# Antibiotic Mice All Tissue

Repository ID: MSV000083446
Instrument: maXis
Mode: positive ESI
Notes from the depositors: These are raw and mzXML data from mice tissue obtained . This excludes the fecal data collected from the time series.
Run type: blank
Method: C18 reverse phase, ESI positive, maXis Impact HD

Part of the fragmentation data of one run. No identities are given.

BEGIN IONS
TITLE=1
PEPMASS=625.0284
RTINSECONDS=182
623.0305 26
622.0288 100
621.9016 1
558.0192 6
541.0121 3
540.0079 14
477.9862 5
475.9938 4
455.9904 5
415.9708 3
413.9742 2
395.9592 1
393.9718 3
391.9722 1
351.9534 3
331.9508 3
311.9522 2
290.9312 2
289.9395 1
287.9456 1
274.9299 1
125.9936 1
END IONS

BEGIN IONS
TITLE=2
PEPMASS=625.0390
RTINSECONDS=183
623.0327 24
622.0280 100
621.9175 2
621.8643 1
558.0183 8
541.0125 5
540.0059 13
478.9782 1
477.9897 7
475.9985 4
457.9945 2
455.9937 3
416.9674 1
415.9757 3
413.9702 2
395.9753 2
393.9685 4
351.9590 2
331.9527 3
313.9556 1
291.9345 2
290.9274 2
289.9467 1
269.9326 1
248.9181 1
185.9467 1
END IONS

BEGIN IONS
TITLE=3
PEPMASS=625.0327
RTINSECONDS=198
623.0335 26
622.0307 100
621.9539 5
558.0146 5
541.0047 3
540.0050 15
477.9845 7
475.9985 3
455.9829 4
415.9710 2
413.9761 2
393.9730 3
373.9591 1
351.9589 2
333.9445 2
331.9498 2
289.9420 1
287.9483 1
245.9355 1
204.9792 1
191.9610 1
END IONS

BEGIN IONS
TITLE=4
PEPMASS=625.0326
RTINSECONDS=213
623.0316 29
622.0306 100
621.9176 2
558.0115 6
541.0175 3
540.0048 14
478.9749 1
477.9907 6
477.9424 1
475.9953 3
457.9812 2
455.9844 3
415.9738 2
413.9805 3
394.9743 1
393.9704 4
373.9599 1
351.9662 1
331.9513 2
289.9438 2
267.9396 1
245.9371 1
204.9748 1
125.9901 1
END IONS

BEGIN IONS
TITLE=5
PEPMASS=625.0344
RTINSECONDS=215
623.0309 28
622.9196 1
622.0274 100
621.9210 2
621.8030 1
558.0192 4
541.0081 2
540.0054 16
539.9409 1
477.9919 5
475.9967 5
455.9853 3
415.9747 2
413.9741 4
411.9752 1
395.9524 1
393.9617 6
373.9541 1
353.9464 1
351.9573 1
331.9508 2
289.9439 2
287.9425 1
122.9909 1
END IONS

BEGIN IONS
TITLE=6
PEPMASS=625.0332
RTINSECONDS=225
623.0341 30
622.0297 100
559.0213 1
558.0203 5
541.0014 3
540.0062 15
479.0004 1
477.9893 6
475.9918 4
455.9914 3
415.9748 2
413.9819 3
393.9736 5
351.9567 2
331.9562 1
290.0071 2
289.9376 1
269.9375 1
246.9196 1
END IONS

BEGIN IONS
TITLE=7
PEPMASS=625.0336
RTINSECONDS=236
623.0323 21
622.9117 1
622.0287 100
621.9020 2
559.0140 1
558.0227 4
541.0030 2
540.0060 15
477.9861 6
475.9900 3
457.9861 1
455.9906 2
415.9820 2
393.9748 4
351.9626 2
333.9484 1
331.9434 1
289.9453 2
END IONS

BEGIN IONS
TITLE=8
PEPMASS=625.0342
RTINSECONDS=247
623.0298 23
622.0289 100
558.0190 5
541.0062 4
540.0059 13
478.9911 2
477.9899 7
475.9914 3
456.9809 1
455.9886 4
415.9706 2
413.9730 2
393.9736 4
351.9565 1
331.9520 3
291.9328 1
289.9384 1
267.9404 1
END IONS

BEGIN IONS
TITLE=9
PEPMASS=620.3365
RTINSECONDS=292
559.0223 3
558.0153 25
540.9986 10
540.0082 100
539.9178 3
494.0091 5
478.9819 3
477.9868 45
475.9950 21
475.9494 5
457.9814 8
455.9913 20
416.9684 4
415.9731 14
413.9782 15
411.9773 3
395.9684 5
394.9680 3
393.9711 25
391.9784 4
353.9583 6
351.9560 12
349.9698 4
333.9485 4
331.9518 16
316.9463 3
311.9507 3
291.9377 5
290.9260 3
289.9459 3
287.9486 5
285.9506 3
248.9807 4
247.9284 6
159.0931 3
125.9910 5
END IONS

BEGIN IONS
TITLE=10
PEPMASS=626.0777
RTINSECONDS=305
624.0381 26
623.0359 100
622.0318 21
540.9983 6
477.9757 3
447.6879 4
422.9275 3
405.1318 3
380.1677 4
334.0183 3
272.1628 3
268.9937 3
240.1605 3
226.1339 4
187.0859 3
185.1343 4
175.1214 3
175.0652 3
132.0799 3
END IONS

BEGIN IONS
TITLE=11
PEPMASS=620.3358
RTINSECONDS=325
602.0262 4
559.0193 6
558.0137 35
541.0143 12
540.0023 100
477.9850 34
477.9375 3
475.9978 12
457.9812 8
455.9870 19
433.9862 3
415.9699 13
413.9708 8
411.9799 4
395.9664 5
393.9724 13
373.9669 5
354.9329 4
353.9568 7
352.9492 4
351.9580 12
333.9456 6
332.9474 4
331.9573 3
329.9622 4
309.9563 4
291.9412 5
291.9114 3
290.0015 3
289.9410 9
287.9480 3
270.9741 3
204.9714 4
136.0781 3
129.1035 5
125.9958 4
END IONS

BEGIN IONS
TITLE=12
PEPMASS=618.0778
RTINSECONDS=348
587.8099 82
557.9168 61
557.2551 64
539.9975 80
539.9591 61
371.8113 59
370.8856 58
341.2319 62
337.0870 63
277.1297 71
225.1724 60
217.0969 59
213.1212 69
206.0517 60
201.0972 59
180.1033 64
157.1341 65
155.0829 62
86.0980 100
END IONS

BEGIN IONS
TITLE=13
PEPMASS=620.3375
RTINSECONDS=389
559.0170 8
558.0211 27
541.0123 12
540.0055 100
495.9900 6
493.9952 4
479.0038 4
477.9864 40
475.9919 20
457.9788 6
455.9889 15
455.9420 4
416.9659 4
415.9647 24
414.9694 3
413.9757 23
395.9566 5
393.9651 24
391.9789 3
373.9649 5
371.9719 6
354.9416 4
353.9606 8
352.9518 5
351.9548 13
331.9538 12
331.9103 7
316.9406 3
290.9272 6
289.9402 4
274.9298 5
269.9355 10
248.9713 3
245.9298 3
204.9739 4
168.0037 4
END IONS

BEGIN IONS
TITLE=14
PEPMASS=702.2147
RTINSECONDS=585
621.9803 5
431.1012 6
430.1051 8
429.0922 18
372.0919 17
371.0959 27
361.0225 8
360.0339 18
359.9912 5
359.0276 48
358.0702 8
357.0773 28
356.0747 35
355.0716 100
342.0241 8
341.0196 8
317.0514 5
302.0538 5
301.0711 9
300.0587 9
299.0632 56
298.9868 5
297.0880 15
287.0041 11
286.0103 18
285.9874 9
285.0148 26
281.0496 13
239.1006 6
228.0056 6
225.0409 30
224.0669 19
223.0615 81
190.8994 6
184.0719 18
167.0580 20
END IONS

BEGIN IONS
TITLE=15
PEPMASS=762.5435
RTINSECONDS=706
621.4315 5
582.8682 5
564.3647 4
563.3603 6
506.3559 5
505.3268 8
496.3026 8
447.2998 9
437.2725 4
420.8795 4
409.2568 5
389.2514 5
313.1814 5
309.9915 4
293.1902 4
274.9660 5
273.1994 8
251.1783 4
245.8698 5
244.1637 11
226.9951 5
215.1492 9
186.1226 7
184.0772 20
176.0645 5
175.1330 12
175.0373 5
102.0760 5
101.0710 100
END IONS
